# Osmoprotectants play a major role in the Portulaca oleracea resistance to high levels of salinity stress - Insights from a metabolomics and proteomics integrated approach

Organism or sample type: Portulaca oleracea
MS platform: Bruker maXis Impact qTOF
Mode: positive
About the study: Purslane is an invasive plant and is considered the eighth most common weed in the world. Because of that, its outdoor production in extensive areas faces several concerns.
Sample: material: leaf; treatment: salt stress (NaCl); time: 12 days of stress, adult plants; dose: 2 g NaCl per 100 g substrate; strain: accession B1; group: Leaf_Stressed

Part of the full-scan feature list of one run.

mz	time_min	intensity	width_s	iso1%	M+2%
369.3	16.95	7.1e3	7	-	-
242.9	16.96	1.5e4	7	-	-
457.3	16.96	4.7e3	5	37	-
446.9	16.96	2.9e3	6	-	-
413.3	16.96	5.7e3	7	-	-
174.9	16.96	3.9e3	7	-	-
378.9	16.96	3.8e3	5	-	-
394.9	16.98	4.8e3	6	-	-
326.9	16.98	3.2e3	6	-	-
457.3	16.98	4.0e3	3	-	-
385.3	16.98	3.4e3	6	-	-
462.9	16.98	3.3e3	5	-	-
107.0	17.00	4.6e3	8	-	-
258.9	17.00	1.4e4	6	-	-
478.8	17.00	4.6e3	5	-	-
248.9	17.00	2.9e3	6	-	-
494.8	17.01	2.9e3	4	-	-
190.9	17.02	6.1e3	6	-	-
410.8	17.02	4.2e3	5	-	-
290.8	17.02	3.3e3	4	-	-
276.9	17.02	3.2e3	5	-	-
342.9	17.02	3.1e3	6	-	-
122.9	17.03	1.8e4	6	-	-
194.1	17.03	7.5e3	10	-	-
206.9	17.03	3.2e3	5	-	-
426.8	17.03	3.2e3	4	-	-
274.9	17.03	1.2e4	5	-	-
667.0	17.03	3.6e3	7	-	-
264.8	17.03	3.2e3	5	-	-
606.4	17.04	3.6e3	5	-	-
664.5	17.04	3.1e3	5	40	-
112.9	17.04	2.7e3	7	-	-
179.1	17.04	2.7e3	4	-	-
616.9	17.04	2.7e3	5	-	-
485.3	17.05	2.8e3	9	-	-
341.2	17.05	2.8e3	5	-	-
289.0	17.05	3.2e3	11	-	-
368.4	17.05	3.0e3	12	-	-
403.1	17.06	4.2e3	5	-	-
387.1	17.07	6.4e3	2	-	-
